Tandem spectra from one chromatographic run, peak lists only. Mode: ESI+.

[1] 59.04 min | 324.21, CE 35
Peak	m/z	Int. %
1	212.23	3.0
2	268.24	100.0

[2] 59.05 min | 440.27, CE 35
Peak	m/z	Int. %
1	127.20	18.5
2	177.12	24.7
3	293.42	100.0
4	307.49	15.6
5	422.58	28.5

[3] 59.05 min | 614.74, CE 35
Peak	m/z	Int. %
1	341.44	45.7
2	399.47	78.3
3	412.31	18.9
4	455.93	24.0
5	538.94	100.0
6	551.47	43.4
7	569.63	16.5
8	582.10	78.0

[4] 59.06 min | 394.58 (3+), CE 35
Peak	m/z	Int. %
1	153.20	17.5
2	163.11	12.0
3	190.99	20.6
4	217.17	11.6
5	254.40	38.6
6	273.10	18.3
7	279.44	10.4
8	345.27	24.5
9	377.33	100.0
10	904.50	43.9

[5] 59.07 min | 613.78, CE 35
Peak	m/z	Int. %
1	254.59	25.0
2	441.45	16.0
3	535.48	44.1
4	567.24	29.8
5	575.23	24.0
6	595.12	100.0
7	596.07	44.6

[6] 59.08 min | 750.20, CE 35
Peak	m/z	Int. %
1	377.46	14.6
2	584.45	30.9
3	674.35	100.0
4	732.15	40.2
5	749.97	45.0

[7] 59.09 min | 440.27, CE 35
Peak	m/z	Int. %
1	171.25	26.9
2	227.35	24.7
3	281.92	23.2
4	380.36	39.0
5	386.96	30.0
6	396.81	34.6
7	405.25	27.6
8	421.88	100.0
9	423.64	26.8
10	431.25	24.9

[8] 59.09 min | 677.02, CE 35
Peak	m/z	Int. %
1	636.14	100.0

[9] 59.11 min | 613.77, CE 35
Peak	m/z	Int. %
1	293.21	15.1
2	403.48	100.0
3	475.28	73.5

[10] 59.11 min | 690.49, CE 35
Peak	m/z	Int. %
1	288.71	100.0
2	345.29	50.6
3	406.04	44.9
4	432.32	25.3
5	516.16	40.3
6	644.29	96.8

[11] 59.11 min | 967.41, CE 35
Peak	m/z	Int. %
1	700.67	35.4
2	798.36	17.8
3	912.91	100.0
4	949.39	34.9
5	967.03	71.8

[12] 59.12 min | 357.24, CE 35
Peak	m/z	Int. %
1	183.19	4.3
2	245.38	7.9
3	251.37	5.6
4	257.06	6.0
5	311.12	4.5
6	315.80	5.5
7	320.75	7.2
8	321.64	4.2
9	338.68	12.7
10	339.29	100.0

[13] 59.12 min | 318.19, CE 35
Peak	m/z	Int. %
1	123.01	13.3
2	156.88	24.1
3	181.10	18.7
4	182.87	9.9
5	214.93	17.9
6	269.21	33.3
7	272.15	14.8
8	275.15	16.0
9	300.15	31.7
10	300.92	100.0

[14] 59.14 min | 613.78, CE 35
Peak	m/z	Int. %
1	265.21	73.0
2	279.40	20.8
3	337.10	10.8
4	356.29	33.2
5	455.44	10.8
6	470.49	25.2
7	593.50	33.1
8	595.31	100.0
9	604.87	76.7
10	607.84	13.0

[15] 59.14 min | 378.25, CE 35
Peak	m/z	Int. %
1	144.85	20.0
2	146.76	17.0
3	159.20	28.2
4	245.09	14.8
5	293.95	23.5
6	295.16	15.9
7	329.42	21.3
8	343.02	47.9
9	360.39	100.0
10	361.17	58.8

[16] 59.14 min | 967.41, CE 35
Peak	m/z	Int. %
1	295.67	100.0
2	683.53	47.1

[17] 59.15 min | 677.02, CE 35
Peak	m/z	Int. %
1	414.87	27.0
2	549.29	29.5
3	620.81	100.0
4	638.48	43.0

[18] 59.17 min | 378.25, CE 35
Peak	m/z	Int. %
1	127.14	41.9
2	132.84	40.7
3	183.08	100.0
4	197.13	39.5
5	216.63	64.3
6	235.16	51.0
7	238.35	44.5
8	282.23	53.8
9	314.81	81.5
10	360.52	77.8

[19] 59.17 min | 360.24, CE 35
Peak	m/z	Int. %
1	215.12	30.7
2	219.30	26.4
3	253.23	60.8
4	289.09	100.0
5	293.23	45.5
6	311.35	22.4
7	318.89	37.1
8	324.92	70.1
9	342.35	47.7
10	343.14	59.5

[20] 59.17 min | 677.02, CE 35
Peak	m/z	Int. %
1	434.08	91.8
2	535.12	32.8
3	617.43	20.3
4	630.83	30.7
5	640.99	100.0
6	661.63	34.7

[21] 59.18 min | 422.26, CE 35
Peak	m/z	Int. %
1	218.52	40.2
2	269.04	63.1
3	305.12	48.1
4	328.56	51.8
5	362.18	65.3
6	373.10	55.8
7	386.92	40.2
8	390.95	100.0
9	404.55	65.6
10	405.53	34.5

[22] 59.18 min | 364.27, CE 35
Peak	m/z	Int. %
1	112.78	30.3
2	123.34	15.9
3	150.98	18.2
4	163.44	16.8
5	304.27	18.9
6	313.13	32.7
7	328.36	39.8
8	346.07	100.0
9	347.21	86.1
10	355.14	29.9

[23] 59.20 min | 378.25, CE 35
Peak	m/z	Int. %
1	135.23	15.9
2	142.87	29.3
3	210.28	16.0
4	263.29	18.2
5	278.49	17.0
6	329.14	21.5
7	342.23	19.2
8	350.87	17.0
9	360.89	100.0
10	369.23	24.6

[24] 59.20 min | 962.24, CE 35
Peak	m/z	Int. %
1	816.66	100.0

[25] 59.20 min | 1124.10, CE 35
Peak	m/z	Int. %
1	456.70	65.0
2	797.24	71.4
3	1026.32	87.1
4	1124.45	100.0

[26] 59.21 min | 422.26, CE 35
Peak	m/z	Int. %
1	133.10	30.2
2	181.06	32.5
3	223.06	36.6
4	319.56	58.7
5	337.47	92.4
6	369.41	100.0
7	377.40	55.0
8	387.15	55.3
9	404.13	62.0
10	405.04	93.8

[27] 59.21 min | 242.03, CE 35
Peak	m/z	Int. %
1	109.21	9.6
2	135.18	16.0
3	167.12	30.2
4	184.07	21.7
5	198.07	10.4
6	200.89	100.0
7	223.10	34.4
8	224.43	28.1

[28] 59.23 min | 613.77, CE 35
Peak	m/z	Int. %
1	216.91	15.6
2	337.94	15.1
3	477.01	46.6
4	541.52	18.9
5	550.22	56.2
6	555.35	42.8
7	576.04	100.0
8	595.93	43.7

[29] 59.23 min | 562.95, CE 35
Peak	m/z	Int. %
1	312.74	18.7
2	329.46	32.4
3	362.62	51.2
4	378.68	44.5
5	421.28	100.0
6	526.85	26.3
7	544.25	73.8
8	545.67	81.5
9	554.87	59.4

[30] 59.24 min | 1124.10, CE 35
Peak	m/z	Int. %
1	1004.42	100.0

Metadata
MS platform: LTQ-FT (Thermo Fisher Scientific)
Sample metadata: blank injection
Data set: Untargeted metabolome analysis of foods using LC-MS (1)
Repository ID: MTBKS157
